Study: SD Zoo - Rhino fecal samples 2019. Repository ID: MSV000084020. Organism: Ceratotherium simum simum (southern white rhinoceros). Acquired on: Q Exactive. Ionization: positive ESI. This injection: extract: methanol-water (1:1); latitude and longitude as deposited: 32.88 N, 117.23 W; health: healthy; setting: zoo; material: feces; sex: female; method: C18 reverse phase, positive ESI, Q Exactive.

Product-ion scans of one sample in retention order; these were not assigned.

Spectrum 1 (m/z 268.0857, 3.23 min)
m/z:107.0492; h:10.6
m/z:171.0332; h:8.3
m/z:189.0436; h:5.2
m/z:209.0491; h:5.5
m/z:227.0592; h:55.7
m/z:245.0698; h:100.0
m/z:246.0735; h:6.2
m/z:249.0904; h:3.1
m/z:263.0804; h:43.7

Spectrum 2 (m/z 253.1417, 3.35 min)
m/z:50.0606; h:3.1
m/z:96.0738; h:3.9
m/z:97.0646; h:11.9
m/z:107.0492; h:6.7
m/z:121.0651; h:4.8
m/z:131.0157; h:4.0
m/z:207.0799; h:4.5
m/z:225.0908; h:5.0
m/z:253.1414; h:100.0

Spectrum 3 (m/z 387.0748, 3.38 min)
m/z:89.1110; h:39.9
m/z:192.0629; h:35.3
m/z:287.2192; h:30.1
m/z:325.0740; h:71.5
m/z:343.0842; h:77.7
m/z:368.0315; h:40.2
m/z:369.0657; h:71.5
m/z:387.0754; h:100.0

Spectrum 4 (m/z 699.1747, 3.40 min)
m/z:132.8753; h:3.3
m/z:164.0930; h:3.8
m/z:249.0431; h:8.5
m/z:267.0517; h:4.4
m/z:317.1086; h:4.3
m/z:325.0749; h:34.1
m/z:343.0861; h:43.8
m/z:345.3423; h:4.5
m/z:369.0648; h:91.2
m/z:370.0681; h:11.3
m/z:387.0751; h:100.0
m/z:387.1230; h:7.5
m/z:388.0780; h:7.3

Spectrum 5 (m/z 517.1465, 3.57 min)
m/z:64.9645; h:4.8
m/z:81.9201; h:5.1
m/z:461.3709; h:6.3
m/z:473.1556; h:11.2
m/z:517.1468; h:100.0

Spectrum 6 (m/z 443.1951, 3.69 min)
m/z:118.0861; h:3.7
m/z:160.0966; h:6.4
m/z:223.0640; h:3.2
m/z:241.0744; h:27.5
m/z:259.0854; h:100.0
m/z:260.0892; h:6.0
m/z:277.0959; h:58.3
m/z:278.0989; h:4.3
m/z:302.1971; h:3.6
m/z:443.1946; h:30.1

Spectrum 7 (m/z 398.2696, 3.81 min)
m/z:55.0548; h:1.9
m/z:108.0806; h:4.0
m/z:111.0053; h:2.2
m/z:146.0954; h:2.4
m/z:173.1325; h:5.0
m/z:197.1149; h:5.2
m/z:267.0204; h:1.9
m/z:280.2057; h:2.7
m/z:298.2165; h:6.6
m/z:342.4172; h:2.2
m/z:398.2684; h:100.0

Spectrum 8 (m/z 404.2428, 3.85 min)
m/z:55.0547; h:16.7
m/z:101.0595; h:13.4
m/z:128.0592; h:4.3
m/z:271.0367; h:4.7
m/z:286.1802; h:16.9
m/z:304.1903; h:12.3
m/z:336.2480; h:4.6
m/z:339.1022; h:4.4
m/z:404.2430; h:100.0

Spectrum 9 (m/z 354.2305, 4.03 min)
m/z:69.0707; h:14.7
m/z:194.0816; h:18.5
m/z:197.1303; h:13.7
m/z:354.2337; h:100.0

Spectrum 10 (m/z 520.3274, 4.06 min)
m/z:79.9955; h:3.5
m/z:322.3274; h:3.8
m/z:384.2539; h:10.2
m/z:402.2651; h:9.3
m/z:420.2725; h:6.7
m/z:482.8690; h:4.1
m/z:484.8207; h:4.5
m/z:520.3275; h:100.0

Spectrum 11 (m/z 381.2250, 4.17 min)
m/z:130.1040; h:3.1
m/z:181.0548; h:3.3
m/z:247.8258; h:3.8
m/z:381.2240; h:100.0

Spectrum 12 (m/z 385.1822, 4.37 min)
m/z:70.0038; h:25.5
m/z:70.0654; h:34.6
m/z:123.0419; h:47.5
m/z:206.8512; h:29.5
m/z:349.1986; h:60.7
m/z:385.1825; h:100.0

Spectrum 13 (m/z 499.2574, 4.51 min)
m/z:213.0796; h:3.4
m/z:231.0906; h:3.2
m/z:239.0955; h:4.1
m/z:251.0966; h:6.2
m/z:269.1060; h:28.5
m/z:287.1166; h:100.0
m/z:288.1201; h:7.5
m/z:305.1272; h:91.9
m/z:306.1315; h:6.6
m/z:499.2570; h:28.4

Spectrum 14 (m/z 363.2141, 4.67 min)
m/z:69.9744; h:4.4
m/z:80.0434; h:3.9
m/z:215.0047; h:4.8
m/z:308.7404; h:5.2
m/z:363.2137; h:100.0

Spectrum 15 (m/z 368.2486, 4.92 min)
m/z:163.9401; h:14.0
m/z:228.0812; h:14.9
m/z:242.9593; h:15.0
m/z:261.2182; h:14.8
m/z:294.3483; h:15.9
m/z:345.2083; h:16.3
m/z:368.2477; h:100.0

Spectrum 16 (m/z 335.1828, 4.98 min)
m/z:138.0376; h:2.6
m/z:160.9758; h:3.3
m/z:185.1321; h:2.8
m/z:335.1829; h:100.0

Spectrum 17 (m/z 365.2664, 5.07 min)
m/z:95.0855; h:1.5
m/z:123.0329; h:1.3
m/z:196.1420; h:1.5
m/z:280.0490; h:1.7
m/z:365.2667; h:100.0

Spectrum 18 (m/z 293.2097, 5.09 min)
m/z:67.0547; h:13.6
m/z:69.0701; h:11.7
m/z:81.0701; h:13.0
m/z:83.0857; h:8.4
m/z:93.0697; h:15.7
m/z:95.0488; h:9.3
m/z:95.0857; h:10.4
m/z:97.0650; h:10.2
m/z:107.0854; h:17.5
m/z:133.1012; h:10.2
m/z:135.1166; h:12.3
m/z:149.0964; h:8.8
m/z:275.2002; h:18.9
m/z:293.2083; h:100.0

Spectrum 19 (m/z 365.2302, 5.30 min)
m/z:55.0748; h:1.3
m/z:168.9651; h:1.7
m/z:227.8495; h:1.8
m/z:301.2396; h:1.6
m/z:347.2210; h:2.2
m/z:365.2294; h:100.0

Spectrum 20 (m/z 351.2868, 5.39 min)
m/z:109.1020; h:5.3
m/z:136.1293; h:4.8
m/z:161.8969; h:4.9
m/z:201.0019; h:4.9
m/z:237.1080; h:5.5
m/z:314.9689; h:5.3
m/z:316.1707; h:6.5
m/z:351.2870; h:100.0

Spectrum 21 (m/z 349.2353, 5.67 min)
m/z:86.0567; h:9.5
m/z:269.1344; h:10.8
m/z:293.2097; h:14.4
m/z:349.2344; h:100.0

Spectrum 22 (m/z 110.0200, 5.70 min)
m/z:67.0546; h:7.3
m/z:72.9375; h:4.7
m/z:77.9990; h:11.0
m/z:81.0701; h:4.8
m/z:87.0041; h:100.0
m/z:88.0042; h:3.1
m/z:90.9477; h:3.1
m/z:96.0093; h:13.5

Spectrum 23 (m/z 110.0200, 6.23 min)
m/z:67.0546; h:5.0
m/z:72.9375; h:3.8
m/z:77.9990; h:9.6
m/z:81.0702; h:3.4
m/z:87.0042; h:100.0
m/z:88.0043; h:3.5
m/z:96.0094; h:12.7
m/z:97.0096; h:3.2

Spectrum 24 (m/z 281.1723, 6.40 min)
m/z:67.0547; h:4.8
m/z:81.0701; h:9.7
m/z:82.9451; h:11.5
m/z:83.0855; h:5.7
m/z:95.0854; h:12.6
m/z:281.1725; h:100.0

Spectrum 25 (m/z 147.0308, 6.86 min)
m/z:64.9278; h:3.0
m/z:97.0077; h:4.9
m/z:119.0856; h:4.4
m/z:122.0193; h:4.5
m/z:123.9643; h:21.7
m/z:124.0150; h:100.0
m/z:142.0256; h:13.6
m/z:147.0309; h:4.4

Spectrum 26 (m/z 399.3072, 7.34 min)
m/z:64.9779; h:14.1
m/z:83.0384; h:6.0
m/z:90.9761; h:5.8
m/z:112.1184; h:6.3
m/z:194.9348; h:15.2
m/z:262.9231; h:11.3
m/z:271.7599; h:5.7
m/z:333.2247; h:7.4
m/z:399.3080; h:100.0

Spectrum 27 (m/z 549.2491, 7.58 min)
m/z:72.0093; h:4.9
m/z:127.0514; h:6.0
m/z:337.3733; h:5.8
m/z:340.2254; h:5.3
m/z:350.0073; h:6.1
m/z:350.0530; h:5.5
m/z:379.3169; h:6.6
m/z:413.2015; h:6.8
m/z:421.2380; h:9.0
m/z:433.2021; h:8.5
m/z:493.2585; h:10.7
m/z:521.1848; h:7.2
m/z:521.2558; h:30.3
m/z:549.2484; h:100.0

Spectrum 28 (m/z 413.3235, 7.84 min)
m/z:123.0417; h:10.6
m/z:123.1170; h:6.8
m/z:188.1927; h:6.5
m/z:209.0787; h:6.9
m/z:231.1813; h:7.3
m/z:301.1401; h:9.6
m/z:370.6872; h:6.8
m/z:413.3237; h:100.0

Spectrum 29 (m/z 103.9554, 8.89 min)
m/z:58.0656; h:20.9
m/z:62.9295; h:100.0
m/z:90.1041; h:5.0

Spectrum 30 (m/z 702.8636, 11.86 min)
m/z:90.9767; h:50.0
m/z:158.9642; h:49.4
m/z:226.9515; h:100.0
m/z:254.0741; h:6.6
m/z:337.6747; h:7.1
m/z:353.3998; h:6.0
m/z:362.9254; h:16.2
m/z:386.6607; h:7.0
m/z:533.9134; h:6.8
m/z:565.4684; h:6.6
m/z:672.1371; h:7.1

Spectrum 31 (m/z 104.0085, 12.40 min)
m/z:60.9869; h:8.5
m/z:78.9972; h:17.5
m/z:97.0077; h:100.0
m/z:99.0033; h:7.9
